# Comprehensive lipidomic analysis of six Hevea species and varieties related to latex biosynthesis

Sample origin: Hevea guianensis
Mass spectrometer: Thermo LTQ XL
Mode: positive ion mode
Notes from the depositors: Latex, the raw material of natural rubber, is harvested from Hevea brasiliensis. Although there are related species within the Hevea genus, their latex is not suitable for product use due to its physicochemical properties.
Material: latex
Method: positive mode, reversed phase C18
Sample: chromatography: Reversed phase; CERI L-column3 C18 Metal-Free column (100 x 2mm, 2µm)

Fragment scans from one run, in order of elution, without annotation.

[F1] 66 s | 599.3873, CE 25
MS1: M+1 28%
111.890=0.064 | 113.864=0.072 | 215.803=0.079 | 252.308=0.072 | 272.170=0.074 | 341.732=0.074 | 358.436=0.085 | 486.844=0.072 | 599.388=1.000

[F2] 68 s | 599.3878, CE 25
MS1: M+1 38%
109.009=0.062 | 114.861=0.060 | 117.123=0.059 | 141.103=0.062 | 216.122=0.119 | 263.097=0.067 | 298.194=0.088 | 456.669=0.068 | 520.492=0.070 | 599.388=1.000

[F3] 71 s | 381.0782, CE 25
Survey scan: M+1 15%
116.838=0.110 | 123.085=0.114 | 175.851=0.109 | 185.951=0.096 | 192.982=0.109 | 220.012=0.101 | 244.176=0.106 | 285.277=0.094 | 326.029=0.099 | 381.078=1.000

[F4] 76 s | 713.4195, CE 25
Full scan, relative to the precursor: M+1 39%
112.141=0.055 | 216.122=0.301 | 275.289=0.047 | 280.689=0.058 | 298.202=0.122 | 499.300=0.142 | 506.122=0.047 | 568.056=0.054 | 599.964=0.051 | 713.420=1.000

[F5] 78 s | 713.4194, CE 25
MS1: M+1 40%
123.116=0.061 | 155.858=0.035 | 160.957=0.038 | 208.916=0.034 | 216.122=0.425 | 289.151=0.036 | 298.201=0.162 | 436.809=0.039 | 499.298=0.175 | 713.419=1.000

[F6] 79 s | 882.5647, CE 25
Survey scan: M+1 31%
133.927=0.109 | 140.005=0.097 | 145.020=0.104 | 239.916=0.102 | 255.137=0.098 | 266.751=0.101 | 337.669=0.105 | 700.354=0.102 | 725.213=0.113 | 882.566=1.000

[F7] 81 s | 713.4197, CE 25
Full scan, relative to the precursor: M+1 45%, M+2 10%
123.117=0.103 | 124.023=0.040 | 163.076=0.039 | 189.850=0.040 | 216.122=0.356 | 298.201=0.194 | 494.840=0.040 | 499.300=0.124 | 571.271=0.041 | 713.421=1.000

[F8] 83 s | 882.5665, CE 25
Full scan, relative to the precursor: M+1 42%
101.919=0.088 | 213.758=0.078 | 476.035=0.090 | 750.044=0.095 | 882.564=1.000

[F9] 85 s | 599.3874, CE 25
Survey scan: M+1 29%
162.142=0.104 | 427.843=0.085 | 447.213=0.082 | 599.388=1.000

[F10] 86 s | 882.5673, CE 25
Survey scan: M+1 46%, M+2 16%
248.906=0.095 | 331.915=0.159 | 379.073=0.116 | 388.932=0.104 | 441.241=0.104 | 506.340=0.114 | 556.802=0.095 | 822.559=0.104 | 829.411=0.100 | 882.566=1.000

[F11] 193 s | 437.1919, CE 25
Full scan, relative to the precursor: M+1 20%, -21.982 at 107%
147.822=0.063 | 214.992=0.069 | 218.029=0.063 | 276.047=0.068 | 429.845=0.066 | 437.193=1.000

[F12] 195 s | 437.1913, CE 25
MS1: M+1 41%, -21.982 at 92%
134.990=0.078 | 160.995=0.076 | 259.796=0.062 | 419.162=0.067 | 429.107=0.068 | 437.193=1.000

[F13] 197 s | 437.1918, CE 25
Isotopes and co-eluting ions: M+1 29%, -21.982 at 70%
163.111=0.058 | 185.814=0.065 | 264.113=0.071 | 289.179=0.069 | 324.691=0.074 | 437.193=1.000

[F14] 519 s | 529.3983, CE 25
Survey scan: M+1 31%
173.196=0.050 | 184.073=1.000 | 191.160=0.053 | 260.990=0.045 | 387.095=0.052 | 406.686=0.052 | 416.413=0.052 | 451.980=0.067 | 461.681=0.063 | 529.398=0.312

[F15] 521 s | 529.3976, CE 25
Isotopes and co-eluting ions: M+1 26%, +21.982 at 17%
184.073=1.000 | 188.013=0.029 | 189.934=0.027 | 197.042=0.029 | 267.326=0.032 | 291.985=0.028 | 315.118=0.031 | 335.048=0.029 | 449.035=0.028 | 529.399=0.530

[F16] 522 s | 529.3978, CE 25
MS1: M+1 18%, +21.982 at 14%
106.849=0.022 | 184.073=1.000 | 223.831=0.023 | 446.982=0.027 | 487.836=0.025 | 529.398=0.358

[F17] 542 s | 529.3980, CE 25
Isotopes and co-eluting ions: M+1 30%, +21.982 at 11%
104.107=0.427 | 106.860=0.054 | 113.958=0.041 | 146.137=0.059 | 184.073=0.831 | 288.285=0.047 | 381.058=0.064 | 511.380=0.074 | 529.398=1.000

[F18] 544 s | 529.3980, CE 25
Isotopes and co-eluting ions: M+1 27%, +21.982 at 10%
104.107=0.295 | 184.073=0.612 | 258.111=0.016 | 346.332=0.018 | 511.388=0.080 | 529.399=1.000

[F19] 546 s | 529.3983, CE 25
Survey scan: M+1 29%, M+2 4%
104.107=0.282 | 184.073=0.473 | 258.109=0.015 | 346.333=0.013 | 511.388=0.088 | 529.399=1.000

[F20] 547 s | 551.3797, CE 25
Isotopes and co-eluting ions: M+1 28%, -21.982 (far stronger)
104.106=0.381 | 146.981=0.078 | 152.172=0.041 | 269.903=0.027 | 346.335=0.040 | 492.306=0.613 | 493.302=0.048 | 494.914=0.032 | 517.834=0.035 | 551.380=1.000

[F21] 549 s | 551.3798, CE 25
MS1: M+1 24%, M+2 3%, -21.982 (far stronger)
104.107=0.312 | 146.981=0.054 | 256.179=0.030 | 337.311=0.029 | 346.334=0.035 | 358.796=0.033 | 474.271=0.031 | 492.307=0.662 | 493.310=0.046 | 551.380=1.000

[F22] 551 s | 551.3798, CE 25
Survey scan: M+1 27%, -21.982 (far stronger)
104.107=0.355 | 146.981=0.050 | 207.209=0.024 | 248.982=0.025 | 276.841=0.026 | 346.329=0.034 | 473.554=0.025 | 492.307=0.601 | 493.305=0.031 | 551.380=1.000

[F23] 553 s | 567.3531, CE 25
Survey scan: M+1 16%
104.107=0.728 | 116.022=0.267 | 167.044=0.293 | 293.915=0.244 | 344.346=0.286 | 352.035=0.290 | 444.318=0.263 | 494.752=0.341 | 514.862=0.295 | 567.356=1.000

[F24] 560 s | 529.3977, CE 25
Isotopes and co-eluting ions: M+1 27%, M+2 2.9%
104.107=0.273 | 106.042=0.010 | 115.064=0.012 | 181.825=0.012 | 184.073=0.486 | 223.972=0.013 | 499.741=0.011 | 510.375=0.013 | 511.387=0.067 | 529.398=1.000

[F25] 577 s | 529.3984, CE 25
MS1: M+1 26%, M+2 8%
104.107=0.346 | 184.073=0.517 | 215.975=0.089 | 427.067=0.081 | 482.150=0.093 | 511.389=0.113 | 511.802=0.085 | 511.881=0.095 | 518.438=0.085 | 529.398=1.000

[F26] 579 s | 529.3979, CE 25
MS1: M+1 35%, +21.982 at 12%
104.107=0.346 | 129.045=0.123 | 134.103=0.115 | 152.900=0.102 | 172.055=0.119 | 184.073=0.441 | 190.893=0.102 | 250.224=0.138 | 408.715=0.108 | 529.398=1.000

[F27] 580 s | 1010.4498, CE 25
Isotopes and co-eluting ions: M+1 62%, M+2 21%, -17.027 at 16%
133.971=0.895 | 203.134=0.895 | 203.849=0.880 | 262.246=0.830 | 273.959=0.793 | 338.090=1.000 | 449.798=0.892 | 601.094=0.956 | 931.891=0.987

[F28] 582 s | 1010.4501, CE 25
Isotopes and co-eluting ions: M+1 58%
101.096=1.000 | 122.917=0.932 | 123.960=0.852 | 145.947=0.961 | 152.196=0.906 | 201.193=0.849 | 215.177=0.986 | 529.549=0.845 | 686.438=0.865 | 844.828=0.847

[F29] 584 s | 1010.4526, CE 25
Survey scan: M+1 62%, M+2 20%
106.087=0.714 | 167.914=0.682 | 189.974=0.670 | 197.177=0.673 | 456.239=0.624 | 628.955=1.000 | 712.672=0.734 | 723.644=0.671 | 852.750=0.676 | 901.049=0.757

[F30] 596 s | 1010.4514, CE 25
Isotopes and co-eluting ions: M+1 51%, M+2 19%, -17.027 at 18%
101.094=0.864 | 202.802=0.724 | 331.189=0.925 | 332.794=0.728 | 349.207=0.750 | 405.093=0.721 | 497.225=1.000 | 519.272=0.734 | 550.648=0.787 | 567.175=0.891

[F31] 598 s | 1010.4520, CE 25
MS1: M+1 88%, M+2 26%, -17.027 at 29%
149.023=0.857 | 153.896=0.745 | 231.103=0.734 | 331.188=0.874 | 368.041=0.714 | 497.216=1.000 | 550.701=0.707 | 622.120=0.716 | 649.030=0.673 | 663.354=0.714

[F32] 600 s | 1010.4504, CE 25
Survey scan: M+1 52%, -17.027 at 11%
101.096=0.868 | 120.906=0.545 | 222.873=0.529 | 231.099=0.548 | 331.191=1.000 | 397.742=0.555 | 487.468=0.508 | 665.558=0.788 | 844.242=0.507 | 880.128=0.523

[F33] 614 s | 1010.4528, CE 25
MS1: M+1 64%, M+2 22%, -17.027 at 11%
101.096=1.000 | 149.022=0.961 | 171.204=0.611 | 178.995=0.555 | 198.256=0.642 | 213.273=0.563 | 331.191=0.717 | 560.510=0.553 | 767.562=0.685

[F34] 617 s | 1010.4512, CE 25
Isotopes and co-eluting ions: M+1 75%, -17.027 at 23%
100.958=0.939 | 108.983=0.797 | 156.167=0.902 | 189.170=0.901 | 299.104=1.000 | 306.035=0.910 | 397.268=0.892 | 923.189=0.894

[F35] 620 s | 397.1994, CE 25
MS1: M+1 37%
119.085=1.000 | 124.900=0.077 | 160.143=0.071 | 172.994=0.080 | 200.912=0.089 | 233.874=0.083 | 293.028=0.084 | 297.949=0.072 | 297.976=0.069 | 397.202=0.621

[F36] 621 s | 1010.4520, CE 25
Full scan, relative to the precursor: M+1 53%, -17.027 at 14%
107.104=0.858 | 183.963=0.781 | 344.083=0.872 | 416.195=0.928 | 457.859=0.963 | 555.425=0.887 | 565.119=0.922 | 661.495=0.969 | 712.040=1.000 | 786.439=0.934

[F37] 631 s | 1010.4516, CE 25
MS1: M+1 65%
123.898=0.904 | 292.877=1.000 | 335.262=0.828 | 376.764=0.737 | 579.595=0.870 | 864.515=0.742

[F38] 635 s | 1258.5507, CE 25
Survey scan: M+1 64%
215.918=0.503 | 259.024=0.403 | 660.622=0.545 | 840.211=0.526 | 972.531=0.517 | 995.964=0.468 | 1129.805=1.000

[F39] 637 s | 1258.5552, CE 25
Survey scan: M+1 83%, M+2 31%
124.065=0.466 | 126.023=0.542 | 133.149=0.499 | 149.022=0.579 | 160.936=0.474 | 270.860=0.444 | 304.732=0.523 | 559.970=0.479 | 822.204=0.447 | 1129.885=1.000

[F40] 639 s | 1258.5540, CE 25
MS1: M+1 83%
108.857=0.516 | 331.188=0.756 | 382.777=0.500 | 511.459=0.593 | 573.190=0.477 | 764.571=0.496 | 817.292=0.476 | 901.221=0.579 | 1129.859=1.000 | 1161.726=0.489

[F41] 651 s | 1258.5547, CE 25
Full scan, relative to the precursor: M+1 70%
101.096=0.513 | 149.022=0.734 | 231.102=0.600 | 249.114=0.420 | 331.188=1.000 | 740.361=0.418 | 788.411=0.385 | 813.474=0.420 | 1106.655=0.426 | 1129.892=0.481

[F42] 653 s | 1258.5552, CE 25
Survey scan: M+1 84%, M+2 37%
149.023=0.824 | 168.150=0.535 | 361.982=0.566 | 497.213=0.616 | 535.672=0.561 | 667.354=0.549 | 944.445=0.589 | 945.525=0.542 | 1129.892=1.000 | 1191.147=0.542

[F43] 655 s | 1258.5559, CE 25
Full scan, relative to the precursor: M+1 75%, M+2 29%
101.096=0.700 | 127.952=0.426 | 149.022=1.000 | 191.070=0.410 | 369.946=0.483 | 469.510=0.432 | 530.192=0.425 | 820.073=0.467 | 1124.830=0.490 | 1129.901=0.744

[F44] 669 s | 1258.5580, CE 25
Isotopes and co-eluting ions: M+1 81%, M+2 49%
153.957=0.556 | 176.876=0.493 | 227.175=0.520 | 282.054=0.502 | 335.775=0.500 | 392.703=0.477 | 449.410=0.519 | 812.334=0.512 | 1106.659=0.640 | 1129.891=1.000

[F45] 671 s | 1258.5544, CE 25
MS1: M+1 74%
202.765=0.574 | 221.794=0.558 | 245.766=0.525 | 298.166=0.531 | 329.264=0.509 | 331.156=0.628 | 374.417=0.589 | 978.819=0.513 | 1106.615=0.635 | 1129.851=1.000

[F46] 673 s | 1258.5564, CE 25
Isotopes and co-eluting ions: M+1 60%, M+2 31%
123.857=0.415 | 197.932=0.466 | 289.777=0.438 | 615.059=0.523 | 675.616=0.470 | 1129.918=1.000

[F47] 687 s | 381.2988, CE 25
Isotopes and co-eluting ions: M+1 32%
110.986=0.091 | 150.904=0.087 | 280.352=0.076 | 352.264=0.086 | 381.300=1.000

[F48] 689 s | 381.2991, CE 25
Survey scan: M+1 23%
115.924=0.057 | 218.825=0.060 | 244.911=0.092 | 259.264=0.076 | 334.721=0.059 | 352.325=0.067 | 381.299=1.000

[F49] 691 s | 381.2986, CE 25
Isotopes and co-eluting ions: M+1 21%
263.214=0.057 | 345.844=0.060 | 376.110=0.055 | 381.299=1.000

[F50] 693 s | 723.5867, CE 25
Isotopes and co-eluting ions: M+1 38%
181.889=0.094 | 242.275=0.101 | 340.319=0.205 | 369.965=0.110 | 477.199=0.110 | 536.650=0.112 | 589.689=0.112 | 682.915=0.111 | 694.303=0.112 | 723.587=1.000

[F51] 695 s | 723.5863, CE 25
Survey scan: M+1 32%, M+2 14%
165.907=0.104 | 250.251=0.112 | 296.272=0.097 | 297.259=0.089 | 343.115=0.085 | 404.008=0.094 | 450.749=0.099 | 562.820=0.101 | 706.001=0.109 | 723.588=1.000

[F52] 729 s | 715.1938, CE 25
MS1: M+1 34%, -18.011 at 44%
116.864=0.157 | 121.028=1.000 | 199.924=0.190 | 383.119=0.180 | 389.931=0.190 | 477.534=0.203 | 617.787=0.187 | 697.186=1.000

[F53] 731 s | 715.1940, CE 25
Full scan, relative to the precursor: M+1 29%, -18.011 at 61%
121.028=0.934 | 152.137=0.171 | 227.748=0.160 | 228.886=0.172 | 320.234=0.156 | 454.316=0.175 | 455.063=0.163 | 589.488=0.181 | 643.354=0.172 | 697.183=1.000

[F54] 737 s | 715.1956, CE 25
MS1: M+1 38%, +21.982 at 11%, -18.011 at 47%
121.028=0.810 | 130.018=0.146 | 165.099=0.160 | 306.814=0.148 | 411.493=0.166 | 460.456=0.168 | 485.359=0.159 | 697.180=1.000

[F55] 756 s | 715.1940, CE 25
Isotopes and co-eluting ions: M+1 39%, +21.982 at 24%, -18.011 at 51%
100.916=0.150 | 121.028=0.689 | 188.851=0.155 | 210.945=0.187 | 286.747=0.156 | 322.027=0.174 | 323.824=0.157 | 456.168=0.164 | 509.539=0.140 | 697.181=1.000

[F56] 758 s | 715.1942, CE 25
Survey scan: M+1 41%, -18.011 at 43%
101.942=0.115 | 121.028=1.000 | 122.915=0.129 | 199.887=0.117 | 259.080=0.118 | 418.993=0.147 | 429.502=0.146 | 534.838=0.152 | 563.041=0.144 | 697.183=0.814

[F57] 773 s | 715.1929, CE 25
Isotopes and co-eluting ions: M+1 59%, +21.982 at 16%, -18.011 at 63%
121.028=0.867 | 130.056=0.162 | 146.816=0.144 | 170.820=0.141 | 459.024=0.157 | 628.192=0.139 | 697.183=1.000

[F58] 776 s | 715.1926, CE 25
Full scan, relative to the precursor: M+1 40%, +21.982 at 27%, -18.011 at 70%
121.028=0.796 | 123.058=0.134 | 127.116=0.137 | 171.970=0.126 | 216.136=0.111 | 450.196=0.116 | 461.285=0.113 | 619.118=0.123 | 697.184=1.000

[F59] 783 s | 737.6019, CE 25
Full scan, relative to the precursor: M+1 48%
116.106=0.320 | 135.887=0.093 | 148.165=0.084 | 152.015=0.075 | 204.131=0.082 | 242.018=0.089 | 340.323=0.104 | 377.184=0.071 | 416.710=0.071 | 737.603=1.000

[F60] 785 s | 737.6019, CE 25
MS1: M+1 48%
104.852=0.065 | 116.107=0.167 | 141.065=0.065 | 198.022=0.065 | 263.750=0.072 | 275.983=0.064 | 298.997=0.064 | 356.314=0.063 | 513.271=0.067 | 737.601=1.000

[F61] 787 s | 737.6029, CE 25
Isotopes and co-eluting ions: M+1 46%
116.107=0.313 | 130.061=0.081 | 188.163=0.086 | 340.318=0.120 | 419.491=0.100 | 420.796=0.085 | 443.142=0.077 | 737.602=1.000

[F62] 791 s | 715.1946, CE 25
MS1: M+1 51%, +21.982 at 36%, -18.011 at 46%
121.028=0.853 | 146.042=0.107 | 169.070=0.123 | 248.907=0.125 | 254.852=0.104 | 420.463=0.113 | 544.924=0.111 | 563.547=0.126 | 573.963=0.105 | 697.184=1.000

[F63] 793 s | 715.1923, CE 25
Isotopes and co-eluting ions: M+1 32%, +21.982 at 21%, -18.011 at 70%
114.007=0.112 | 116.840=0.119 | 121.028=1.000 | 337.817=0.135 | 415.910=0.127 | 517.321=0.109 | 639.495=0.121 | 697.181=0.919

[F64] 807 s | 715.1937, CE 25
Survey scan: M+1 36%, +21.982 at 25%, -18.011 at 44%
121.028=0.869 | 169.989=0.097 | 198.176=0.104 | 304.788=0.126 | 365.868=0.120 | 424.438=0.115 | 428.032=0.136 | 471.117=0.155 | 668.412=0.131 | 697.181=1.000

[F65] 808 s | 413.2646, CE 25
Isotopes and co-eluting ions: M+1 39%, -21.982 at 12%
121.016=0.083 | 153.828=0.099 | 162.071=0.088 | 258.226=0.094 | 292.303=0.085 | 321.251=0.097 | 329.255=0.096 | 361.018=0.080 | 407.681=0.099 | 413.265=1.000

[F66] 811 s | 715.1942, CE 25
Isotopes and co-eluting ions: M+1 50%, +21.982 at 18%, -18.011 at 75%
107.933=0.115 | 121.028=1.000 | 188.206=0.117 | 209.904=0.125 | 251.974=0.114 | 387.706=0.117 | 697.184=1.000

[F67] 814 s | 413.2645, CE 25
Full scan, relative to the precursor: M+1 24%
136.452=0.098 | 143.974=0.101 | 178.602=0.085 | 183.629=0.098 | 233.432=0.090 | 259.603=0.085 | 350.057=0.103 | 413.265=1.000

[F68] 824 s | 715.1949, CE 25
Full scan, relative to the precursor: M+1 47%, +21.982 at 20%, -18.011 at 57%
121.028=0.829 | 325.815=0.134 | 330.387=0.137 | 697.184=1.000

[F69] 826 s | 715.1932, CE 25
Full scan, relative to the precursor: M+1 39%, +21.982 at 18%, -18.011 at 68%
109.889=0.122 | 121.028=0.717 | 240.899=0.117 | 274.887=0.112 | 338.981=0.107 | 357.879=0.107 | 522.112=0.102 | 547.584=0.110 | 625.139=0.110 | 697.182=1.000

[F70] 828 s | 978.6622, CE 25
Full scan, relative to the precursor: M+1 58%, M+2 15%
134.158=0.795 | 145.135=0.787 | 158.835=0.789 | 174.198=0.854 | 259.168=1.000 | 281.099=0.792 | 338.930=1.000 | 408.331=0.818 | 580.883=0.768 | 724.618=0.777

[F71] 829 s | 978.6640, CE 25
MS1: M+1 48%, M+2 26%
154.838=0.806 | 262.718=0.905 | 263.976=0.826 | 374.958=0.807 | 454.479=0.960 | 468.170=0.813 | 481.100=1.000 | 605.119=0.735 | 622.571=0.764 | 683.926=0.746

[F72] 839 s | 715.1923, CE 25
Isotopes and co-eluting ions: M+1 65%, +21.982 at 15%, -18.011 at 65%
121.028=0.848 | 200.912=0.112 | 245.874=0.117 | 259.300=0.109 | 260.876=0.121 | 275.962=0.122 | 280.966=0.123 | 415.692=0.137 | 510.547=0.122 | 697.181=1.000

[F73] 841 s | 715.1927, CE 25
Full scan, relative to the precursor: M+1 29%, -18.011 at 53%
121.028=0.891 | 256.099=0.111 | 337.682=0.137 | 337.881=0.124 | 349.850=0.115 | 410.829=0.124 | 421.885=0.105 | 600.012=0.140 | 641.129=0.122 | 697.184=1.000

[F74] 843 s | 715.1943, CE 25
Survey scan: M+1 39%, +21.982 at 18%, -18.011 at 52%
121.028=0.894 | 214.089=0.097 | 238.917=0.102 | 255.312=0.097 | 289.765=0.112 | 310.826=0.115 | 365.109=0.130 | 482.456=0.107 | 578.173=0.135 | 697.183=1.000

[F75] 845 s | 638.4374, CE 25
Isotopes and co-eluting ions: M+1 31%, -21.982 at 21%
101.007=0.086 | 105.018=0.082 | 120.840=0.076 | 199.097=0.095 | 278.974=0.080 | 318.234=0.088 | 333.975=0.103 | 638.437=1.000

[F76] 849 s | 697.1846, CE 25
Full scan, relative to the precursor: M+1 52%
121.028=1.000 | 127.054=0.126 | 142.028=0.171 | 218.045=0.138 | 221.836=0.137 | 267.002=0.158 | 306.687=0.139 | 362.087=0.128 | 551.481=0.142 | 697.180=0.357

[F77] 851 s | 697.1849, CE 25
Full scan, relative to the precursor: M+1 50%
100.938=0.151 | 121.028=1.000 | 365.990=0.193 | 453.730=0.218 | 541.645=0.201 | 667.307=0.156 | 697.181=0.537

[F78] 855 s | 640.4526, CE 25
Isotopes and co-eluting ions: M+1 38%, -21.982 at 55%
114.029=0.067 | 115.918=0.080 | 203.863=0.071 | 383.076=0.073 | 440.715=0.075 | 519.311=0.069 | 553.302=0.073 | 621.156=0.125 | 638.434=0.140 | 640.452=1.000

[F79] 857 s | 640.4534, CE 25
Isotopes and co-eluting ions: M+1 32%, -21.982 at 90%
152.177=0.044 | 153.083=0.048 | 203.150=0.057 | 226.855=0.052 | 286.301=0.053 | 313.375=0.051 | 403.961=0.045 | 621.151=0.112 | 638.439=0.073 | 640.454=1.000

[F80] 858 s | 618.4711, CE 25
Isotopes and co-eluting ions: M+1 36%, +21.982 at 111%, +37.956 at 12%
172.928=0.782 | 246.750=0.909 | 273.702=0.877 | 331.019=1.000 | 337.226=0.792 | 369.404=0.718 | 581.750=0.794

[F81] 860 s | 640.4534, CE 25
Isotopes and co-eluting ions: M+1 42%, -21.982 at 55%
143.139=0.020 | 281.771=0.016 | 325.877=0.018 | 448.000=0.020 | 483.301=0.019 | 640.454=1.000

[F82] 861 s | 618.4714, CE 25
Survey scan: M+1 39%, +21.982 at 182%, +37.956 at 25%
140.938=0.787 | 150.106=0.742 | 303.668=0.767 | 327.288=0.839 | 340.945=0.891 | 397.385=1.000 | 575.359=0.774 | 595.305=0.744

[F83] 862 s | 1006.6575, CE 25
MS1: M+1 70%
116.112=0.756 | 202.245=0.935 | 208.214=0.917 | 352.666=0.980 | 378.972=0.854 | 398.467=1.000 | 453.473=0.853 | 685.361=0.893 | 753.294=0.838 | 781.693=0.799

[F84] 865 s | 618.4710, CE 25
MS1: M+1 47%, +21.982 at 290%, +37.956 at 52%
133.835=0.618 | 140.878=0.564 | 353.899=0.642 | 397.383=1.000 | 416.329=0.599 | 583.725=0.542

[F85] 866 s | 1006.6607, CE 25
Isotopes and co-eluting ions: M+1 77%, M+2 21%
145.930=0.852 | 178.119=0.926 | 239.262=0.859 | 318.916=0.894 | 342.760=0.777 | 358.099=0.893 | 364.155=0.870 | 467.459=0.924 | 757.633=0.980 | 927.989=1.000

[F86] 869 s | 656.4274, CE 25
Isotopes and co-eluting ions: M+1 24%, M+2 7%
133.127=0.113 | 358.102=0.101 | 401.280=0.104 | 609.245=0.106 | 614.799=0.127 | 618.643=0.116 | 656.426=1.000

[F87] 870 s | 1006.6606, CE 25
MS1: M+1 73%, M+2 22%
179.167=0.668 | 246.896=0.624 | 289.053=0.766 | 419.288=0.797 | 710.060=0.729 | 910.131=1.000

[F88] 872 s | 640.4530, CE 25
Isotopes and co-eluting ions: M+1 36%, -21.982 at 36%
268.044=0.014 | 277.811=0.014 | 307.719=0.014 | 316.040=0.014 | 409.132=0.013 | 516.819=0.013 | 551.785=0.012 | 560.792=0.011 | 640.453=1.000

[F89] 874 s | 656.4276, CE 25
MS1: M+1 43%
101.854=0.245 | 102.981=0.219 | 176.892=0.222 | 350.977=0.277 | 565.230=0.240 | 656.431=1.000

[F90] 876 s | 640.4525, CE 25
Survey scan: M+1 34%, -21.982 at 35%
203.076=0.031 | 322.904=0.031 | 329.738=0.028 | 370.101=0.028 | 380.448=0.030 | 621.148=0.063 | 640.453=1.000

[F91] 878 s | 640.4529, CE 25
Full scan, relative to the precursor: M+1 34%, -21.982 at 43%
126.993=0.037 | 139.912=0.042 | 156.974=0.043 | 250.868=0.041 | 280.140=0.050 | 621.165=0.064 | 640.453=1.000

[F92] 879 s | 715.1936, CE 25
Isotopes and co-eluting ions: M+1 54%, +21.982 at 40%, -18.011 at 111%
121.028=0.954 | 123.000=0.147 | 133.039=0.128 | 197.823=0.156 | 244.276=0.162 | 266.128=0.146 | 308.282=0.133 | 665.519=0.143 | 697.185=1.000

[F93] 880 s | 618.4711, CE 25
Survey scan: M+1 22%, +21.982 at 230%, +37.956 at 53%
142.060=0.934 | 256.109=1.000 | 258.827=0.765 | 272.738=0.811

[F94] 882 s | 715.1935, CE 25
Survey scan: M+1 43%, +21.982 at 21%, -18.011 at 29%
121.028=0.785 | 150.121=0.145 | 443.877=0.119 | 468.874=0.127 | 472.388=0.138 | 524.608=0.115 | 697.184=1.000

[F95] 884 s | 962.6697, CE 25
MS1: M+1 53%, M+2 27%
434.475=0.164 | 517.314=0.222 | 893.772=0.181 | 962.662=1.000

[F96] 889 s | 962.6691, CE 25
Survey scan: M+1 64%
201.078=0.048 | 268.846=0.047 | 295.296=0.054 | 523.375=0.047 | 580.356=0.055 | 705.619=0.051 | 962.667=1.000

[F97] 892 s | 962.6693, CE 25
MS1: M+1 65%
304.072=0.063 | 310.821=0.061 | 311.675=0.061 | 409.305=0.084 | 424.296=0.067 | 471.239=0.065 | 605.887=0.081 | 665.651=0.068 | 751.667=0.061 | 962.667=1.000

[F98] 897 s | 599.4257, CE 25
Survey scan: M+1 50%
387.108=0.072 | 392.075=0.084 | 523.052=0.081 | 599.428=1.000

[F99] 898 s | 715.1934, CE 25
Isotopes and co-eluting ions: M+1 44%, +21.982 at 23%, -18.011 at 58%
110.860=0.132 | 121.028=1.000 | 262.762=0.123 | 415.386=0.123 | 416.414=0.122 | 499.184=0.115 | 536.897=0.146 | 654.289=0.173 | 661.896=0.157 | 697.183=0.927

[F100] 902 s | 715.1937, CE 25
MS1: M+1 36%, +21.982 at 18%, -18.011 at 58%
121.028=0.667 | 142.924=0.122 | 231.994=0.113 | 265.204=0.122 | 280.995=0.121 | 286.838=0.115 | 337.717=0.123 | 425.177=0.141 | 533.185=0.127 | 697.184=1.000

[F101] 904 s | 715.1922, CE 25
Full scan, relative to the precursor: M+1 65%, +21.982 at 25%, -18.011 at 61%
121.028=1.000 | 182.012=0.120 | 291.976=0.129 | 299.901=0.134 | 397.243=0.121 | 430.315=0.141 | 485.968=0.161 | 499.363=0.147 | 697.183=0.743 | 700.243=0.154

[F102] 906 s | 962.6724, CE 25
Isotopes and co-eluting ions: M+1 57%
131.156=0.689 | 173.030=0.803 | 178.799=0.698 | 411.777=0.800 | 451.997=0.661 | 604.632=0.798 | 620.153=0.739 | 662.395=1.000 | 840.799=0.770 | 929.950=0.842

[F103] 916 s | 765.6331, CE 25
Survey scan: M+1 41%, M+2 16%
116.106=0.194 | 206.070=0.083 | 373.099=0.086 | 566.009=0.097 | 568.207=0.109 | 621.721=0.099 | 765.633=1.000

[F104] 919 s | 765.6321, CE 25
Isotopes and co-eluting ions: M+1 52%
113.041=0.126 | 116.106=0.190 | 220.920=0.124 | 221.193=0.116 | 383.178=0.126 | 422.893=0.108 | 422.918=0.100 | 449.042=0.104 | 527.145=0.119 | 765.632=1.000

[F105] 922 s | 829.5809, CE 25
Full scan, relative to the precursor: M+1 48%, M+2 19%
103.128=0.897 | 108.044=0.819 | 134.886=0.751 | 183.786=0.827 | 184.178=1.000 | 577.269=1.000 | 643.901=0.798 | 682.528=0.842

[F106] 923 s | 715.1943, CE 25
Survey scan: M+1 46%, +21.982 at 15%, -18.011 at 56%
121.028=1.000 | 244.136=0.127 | 251.181=0.129 | 339.281=0.141 | 343.151=0.128 | 383.238=0.141 | 432.003=0.133 | 634.417=0.132 | 648.241=0.137 | 697.183=0.884

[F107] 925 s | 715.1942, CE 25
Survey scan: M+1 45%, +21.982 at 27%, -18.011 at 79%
105.993=0.134 | 119.968=0.137 | 121.028=0.772 | 208.828=0.164 | 217.079=0.135 | 308.041=0.140 | 437.996=0.166 | 547.478=0.141 | 584.054=0.154 | 697.185=1.000

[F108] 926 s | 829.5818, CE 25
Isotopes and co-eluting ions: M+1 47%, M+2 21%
141.955=0.809 | 170.978=1.000 | 275.819=0.782 | 387.729=0.814 | 608.236=0.862

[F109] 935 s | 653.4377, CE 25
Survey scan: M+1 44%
103.988=0.052 | 112.041=0.050 | 119.085=1.000 | 160.081=0.051 | 225.088=0.056 | 239.840=0.044 | 241.788=0.048 | 556.916=0.053 | 585.165=0.051 | 653.440=0.193

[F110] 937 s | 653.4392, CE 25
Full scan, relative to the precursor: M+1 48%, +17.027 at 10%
119.085=1.000 | 147.921=0.033 | 155.877=0.033 | 185.959=0.037 | 207.976=0.041 | 303.816=0.041 | 304.810=0.040 | 370.248=0.044 | 623.979=0.039 | 653.438=0.225

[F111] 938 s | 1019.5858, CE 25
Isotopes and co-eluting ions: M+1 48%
107.008=0.061 | 236.984=0.063 | 291.998=0.062 | 397.825=0.061 | 412.995=0.060 | 414.392=0.072 | 617.083=0.072 | 678.875=0.069 | 863.226=0.062 | 1019.585=1.000

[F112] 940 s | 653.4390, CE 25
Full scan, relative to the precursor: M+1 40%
107.033=0.032 | 114.013=0.032 | 119.085=1.000 | 130.987=0.027 | 156.882=0.031 | 167.148=0.031 | 334.148=0.034 | 493.367=0.031 | 582.115=0.035 | 653.439=0.183

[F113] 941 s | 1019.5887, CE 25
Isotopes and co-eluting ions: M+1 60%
120.917=0.059 | 147.077=0.067 | 232.218=0.066 | 283.025=0.063 | 390.887=0.063 | 397.879=0.068 | 565.111=0.059 | 765.371=0.055 | 827.336=0.059 | 1019.587=1.000

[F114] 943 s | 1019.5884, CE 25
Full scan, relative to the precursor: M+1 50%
139.026=0.079 | 241.807=0.068 | 283.208=0.071 | 381.089=0.072 | 404.418=0.071 | 481.775=0.074 | 704.541=0.072 | 712.446=0.073 | 798.845=0.076 | 1019.586=1.000

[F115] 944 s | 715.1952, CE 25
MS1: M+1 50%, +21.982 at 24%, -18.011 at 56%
106.071=0.120 | 121.028=0.793 | 159.952=0.125 | 204.079=0.146 | 470.932=0.147 | 507.540=0.131 | 629.964=0.116 | 670.646=0.148 | 682.990=0.116 | 697.185=1.000

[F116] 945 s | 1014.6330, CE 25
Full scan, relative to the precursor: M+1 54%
114.929=0.807 | 248.856=0.836 | 284.346=0.896 | 355.209=0.727 | 362.866=1.000 | 516.691=0.950 | 581.729=0.838 | 714.540=0.894 | 822.062=0.776

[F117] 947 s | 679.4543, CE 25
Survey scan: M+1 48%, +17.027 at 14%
113.072=0.053 | 119.085=1.000 | 133.065=0.231 | 207.027=0.051 | 263.212=0.055 | 294.328=0.055 | 344.104=0.052 | 451.940=0.058 | 546.748=0.059 | 679.455=0.247

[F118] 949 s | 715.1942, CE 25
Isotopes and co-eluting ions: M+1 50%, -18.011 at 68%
113.102=0.132 | 121.028=0.945 | 125.921=0.127 | 136.988=0.151 | 165.145=0.113 | 204.161=0.123 | 322.098=0.109 | 334.113=0.111 | 350.066=0.119 | 697.182=1.000
